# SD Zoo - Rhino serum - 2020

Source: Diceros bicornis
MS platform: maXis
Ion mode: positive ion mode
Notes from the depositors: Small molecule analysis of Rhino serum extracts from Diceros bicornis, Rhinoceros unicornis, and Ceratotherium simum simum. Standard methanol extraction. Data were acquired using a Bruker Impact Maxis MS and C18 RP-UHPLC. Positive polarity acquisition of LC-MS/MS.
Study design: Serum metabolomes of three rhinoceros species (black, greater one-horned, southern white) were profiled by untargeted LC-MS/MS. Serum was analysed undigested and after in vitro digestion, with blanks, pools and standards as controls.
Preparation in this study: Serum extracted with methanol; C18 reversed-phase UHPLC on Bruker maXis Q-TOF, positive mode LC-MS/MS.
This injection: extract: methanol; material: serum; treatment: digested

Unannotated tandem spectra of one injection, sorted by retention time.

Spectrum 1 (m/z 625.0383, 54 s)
m/e & Height \\
477.9893 & 5 \\
540.0062 & 12 \\
622.0289 & 100 \\
623.0318 & 18 \\

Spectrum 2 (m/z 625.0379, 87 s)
m/e & Height \\
477.9897 & 5 \\
540.0059 & 13 \\
622.0290 & 100 \\
623.0320 & 18 \\

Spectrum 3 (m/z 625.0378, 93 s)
m/e & Height \\
477.9890 & 4 \\
540.0054 & 13 \\
622.0283 & 100 \\
623.0314 & 18 \\

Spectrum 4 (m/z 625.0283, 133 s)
m/e & Height \\
477.9881 & 4 \\
540.0056 & 12 \\
622.0286 & 100 \\
623.0312 & 20 \\

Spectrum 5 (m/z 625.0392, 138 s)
m/e & Height \\
477.9894 & 4 \\
540.0060 & 11 \\
622.0289 & 100 \\
623.0322 & 18 \\

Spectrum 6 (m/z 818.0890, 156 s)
m/e & Height \\
195.0992 & 6 \\
197.0688 & 100 \\
198.0703 & 14 \\
215.0823 & 4 \\
622.0312 & 4 \\
644.0084 & 16 \\

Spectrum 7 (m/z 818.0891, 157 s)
m/e & Height \\
197.0678 & 100 \\
198.0711 & 15 \\
644.0147 & 12 \\

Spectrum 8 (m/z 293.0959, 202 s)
m/e & Height \\
132.0695 & 8 \\
133.0530 & 5 \\
163.0338 & 19 \\
164.0396 & 86 \\
165.0480 & 100 \\
166.0433 & 11 \\
177.0471 & 4 \\
219.0914 & 10 \\
247.0952 & 5 \\
293.0934 & 11 \\

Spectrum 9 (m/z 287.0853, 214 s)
m/e & Height \\
79.0552 & 4 \\
95.0876 & 5 \\
97.0656 & 5 \\
124.0522 & 13 \\
136.0252 & 8 \\
163.0329 & 100 \\
164.0395 & 25 \\
165.0477 & 57 \\
166.0360 & 5 \\
227.0609 & 5 \\
245.0681 & 7 \\
263.0778 & 7 \\
287.0890 & 16 \\

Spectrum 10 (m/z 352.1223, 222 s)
m/e & Height \\
145.0759 & 100 \\
146.0779 & 11 \\
165.0483 & 13 \\
171.0553 & 13 \\

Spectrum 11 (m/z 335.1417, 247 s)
m/e & Height \\
123.0791 & 4 \\
163.0318 & 10 \\
164.0397 & 100 \\
165.0486 & 91 \\
166.0339 & 7 \\
167.0406 & 5 \\
181.0020 & 4 \\
201.0478 & 4 \\
205.0583 & 4 \\
290.1243 & 6 \\
317.1299 & 29 \\
318.1322 & 10 \\
335.1428 & 44 \\

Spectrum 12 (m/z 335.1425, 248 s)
m/e & Height \\
164.0393 & 77 \\
165.0476 & 100 \\
166.0538 & 6 \\
167.0449 & 5 \\
317.1312 & 25 \\
335.1430 & 54 \\

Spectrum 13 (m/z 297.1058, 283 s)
m/e & Height \\
105.0706 & 26 \\
121.1029 & 4 \\
123.0726 & 5 \\
125.0998 & 4 \\
132.0702 & 9 \\
133.0649 & 10 \\
165.0482 & 100 \\
166.0509 & 18 \\
167.0435 & 11 \\
202.1090 & 4 \\
216.1197 & 6 \\
261.1094 & 5 \\

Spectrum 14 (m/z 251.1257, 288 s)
m/e & Height \\
121.0282 & 67 \\
122.0319 & 7 \\
149.0599 & 100 \\
150.0623 & 6 \\
177.0917 & 4 \\
205.1213 & 40 \\

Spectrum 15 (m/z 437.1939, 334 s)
m/e & Height \\
153.0243 & 4 \\
179.0709 & 5 \\
302.1960 & 8 \\
376.2591 & 62 \\
377.2615 & 21 \\
437.1910 & 100 \\

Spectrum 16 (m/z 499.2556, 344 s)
m/e & Height \\
98.9744 & 12 \\
119.0870 & 5 \\
124.9906 & 13 \\
143.0018 & 15 \\
152.9867 & 6 \\
161.0119 & 25 \\
179.1088 & 5 \\
185.0123 & 20 \\
203.0228 & 12 \\
233.0458 & 10 \\
237.1106 & 7 \\
251.0584 & 7 \\
259.0629 & 15 \\
277.0741 & 23 \\
283.0766 & 5 \\
295.0858 & 8 \\
365.0932 & 5 \\
437.1933 & 100 \\
438.1974 & 49 \\
439.1989 & 17 \\
453.1596 & 31 \\
466.3087 & 6 \\
471.1661 & 27 \\
489.1800 & 14 \\

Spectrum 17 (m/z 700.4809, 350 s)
m/e & Height \\
238.2532 & 5 \\
268.2630 & 100 \\
269.2679 & 17 \\
286.2735 & 6 \\
437.1962 & 29 \\
438.2009 & 8 \\

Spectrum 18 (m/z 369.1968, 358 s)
m/e & Height \\
95.0860 & 4 \\
123.0386 & 5 \\
123.0824 & 6 \\
163.0307 & 34 \\
164.0390 & 20 \\
165.0479 & 5 \\
181.0819 & 4 \\
191.1429 & 18 \\
209.0759 & 7 \\
237.1088 & 5 \\
255.1145 & 4 \\
257.0747 & 14 \\
268.2558 & 4 \\
284.1007 & 5 \\
313.1365 & 30 \\
314.1437 & 12 \\
315.1299 & 4 \\
369.1978 & 100 \\

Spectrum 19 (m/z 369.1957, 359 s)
m/e & Height \\
123.0434 & 6 \\
137.0930 & 5 \\
145.1002 & 4 \\
163.0318 & 26 \\
164.0389 & 15 \\
165.0475 & 12 \\
179.0679 & 4 \\
191.1443 & 12 \\
209.0765 & 6 \\
237.1060 & 4 \\
257.0729 & 18 \\
268.2629 & 8 \\
313.1357 & 38 \\
314.1469 & 4 \\
335.2153 & 4 \\
369.2000 & 100 \\

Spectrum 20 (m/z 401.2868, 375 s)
m/e & Height \\
109.1012 & 6 \\
137.0940 & 6 \\
157.0176 & 5 \\
165.0473 & 5 \\
173.0931 & 4 \\
211.0942 & 7 \\
264.2685 & 42 \\
265.2739 & 9 \\
401.2885 & 100 \\

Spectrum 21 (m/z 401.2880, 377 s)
m/e & Height \\
98.9717 & 2 \\
111.0801 & 2 \\
165.0532 & 3 \\
264.2683 & 27 \\
265.2726 & 6 \\
266.2726 & 2 \\
282.2794 & 3 \\
401.2879 & 100 \\

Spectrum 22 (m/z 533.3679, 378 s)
m/e & Height \\
137.0594 & 3 \\
157.0236 & 2 \\
311.1535 & 2 \\
533.3651 & 100 \\

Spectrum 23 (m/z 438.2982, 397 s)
m/e & Height \\
95.0865 & 5 \\
155.0076 & 6 \\
266.2831 & 100 \\
267.2872 & 26 \\
268.2858 & 5 \\
275.1557 & 5 \\
284.2934 & 35 \\
364.2553 & 9 \\
385.3095 & 4 \\
421.2863 & 5 \\
435.2708 & 4 \\
438.3000 & 9 \\

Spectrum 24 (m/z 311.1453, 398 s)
m/e & Height \\
238.2534 & 16 \\
250.2528 & 100 \\
251.2572 & 18 \\
268.2651 & 5 \\
309.1642 & 4 \\

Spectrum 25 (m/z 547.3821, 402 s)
m/e & Height \\
137.0557 & 2 \\
291.1251 & 2 \\
547.3828 & 100 \\

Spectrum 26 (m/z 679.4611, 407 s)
m/e & Height \\
275.1620 & 5 \\
371.1731 & 6 \\
421.2366 & 6 \\
677.3745 & 11 \\
679.4609 & 100 \\

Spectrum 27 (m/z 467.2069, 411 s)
m/e & Height \\
123.0433 & 5 \\
153.0919 & 6 \\
183.0582 & 5 \\
193.0830 & 8 \\
198.9659 & 100 \\
200.9617 & 6 \\
221.1559 & 5 \\
223.0993 & 6 \\
224.9444 & 6 \\
242.9539 & 46 \\
292.3026 & 9 \\
293.1360 & 5 \\
295.1371 & 5 \\
310.3042 & 5 \\
311.0890 & 72 \\
312.0912 & 10 \\
355.0766 & 79 \\
356.0810 & 10 \\
357.0673 & 7 \\
385.2892 & 7 \\
467.2074 & 91 \\

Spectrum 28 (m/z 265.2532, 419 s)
m/e & Height \\
82.0665 & 100 \\
93.0716 & 70 \\
95.0834 & 31 \\
107.0873 & 38 \\
121.1028 & 41 \\

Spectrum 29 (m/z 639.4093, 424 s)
m/e & Height \\
155.0678 & 2 \\
171.0589 & 1 \\
237.1086 & 2 \\
309.1296 & 2 \\
639.4087 & 100 \\

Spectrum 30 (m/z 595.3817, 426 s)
m/e & Height \\
123.0426 & 2 \\
593.3265 & 2 \\
595.3830 & 100 \\

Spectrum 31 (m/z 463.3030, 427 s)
m/e & Height \\
123.0388 & 3 \\
165.0472 & 4 \\
171.0624 & 2 \\
199.0995 & 2 \\
295.1534 & 2 \\
337.1621 & 2 \\
345.2370 & 3 \\
379.1671 & 2 \\
415.1745 & 3 \\
433.1946 & 2 \\
461.3204 & 3 \\
463.3018 & 100 \\

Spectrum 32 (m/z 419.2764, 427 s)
m/e & Height \\
155.0696 & 5 \\
165.0493 & 7 \\
303.1492 & 5 \\
339.2216 & 7 \\
361.2731 & 6 \\
373.2355 & 5 \\
417.2967 & 10 \\
419.2751 & 100 \\

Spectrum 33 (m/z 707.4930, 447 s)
m/e & Height \\
197.0795 & 4 \\
209.0752 & 3 \\
705.1793 & 3 \\
707.4915 & 100 \\

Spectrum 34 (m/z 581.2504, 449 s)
m/e & Height \\
95.0855 & 3 \\
123.0502 & 3 \\
181.0867 & 3 \\
209.0802 & 3 \\
279.1220 & 3 \\
345.2414 & 3 \\
351.2059 & 3 \\
537.2646 & 3 \\
578.4208 & 3 \\
579.3854 & 21 \\
581.2523 & 100 \\

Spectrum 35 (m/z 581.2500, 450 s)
m/e & Height \\
97.0637 & 3 \\
111.0826 & 4 \\
123.0416 & 9 \\
179.0663 & 4 \\
193.0814 & 5 \\
195.0999 & 4 \\
239.0866 & 4 \\
311.1103 & 3 \\
579.3862 & 16 \\
581.2499 & 100 \\

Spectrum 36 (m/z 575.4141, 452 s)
m/e & Height \\
123.0798 & 3 \\
181.0816 & 2 \\
235.1293 & 2 \\
251.1251 & 2 \\
265.1418 & 2 \\
317.2036 & 2 \\
327.1407 & 2 \\
329.1980 & 2 \\
575.4130 & 100 \\

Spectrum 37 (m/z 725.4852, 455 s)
m/e & Height \\
311.1545 & 4 \\
437.1987 & 4 \\
722.5063 & 6 \\
725.4783 & 100 \\

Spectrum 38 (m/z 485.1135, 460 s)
m/e & Height \\
123.0427 & 81 \\
165.0893 & 44 \\
181.0833 & 57 \\
197.0750 & 39 \\
237.1091 & 100 \\
239.0912 & 44 \\
295.1493 & 87 \\
482.2973 & 40 \\
483.2562 & 43 \\

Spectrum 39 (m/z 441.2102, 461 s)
m/e & Height \\
95.0874 & 69 \\
113.0623 & 56 \\
123.0424 & 77 \\
133.1021 & 46 \\
137.0584 & 73 \\
165.0504 & 84 \\
193.0837 & 46 \\
197.0808 & 46 \\
223.0946 & 47 \\
237.1072 & 100 \\
238.1132 & 44 \\
251.1224 & 49 \\
267.1165 & 65 \\
439.2007 & 59 \\

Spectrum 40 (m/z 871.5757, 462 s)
m/e & Height \\
869.5030 & 5 \\
871.5741 & 100 \\
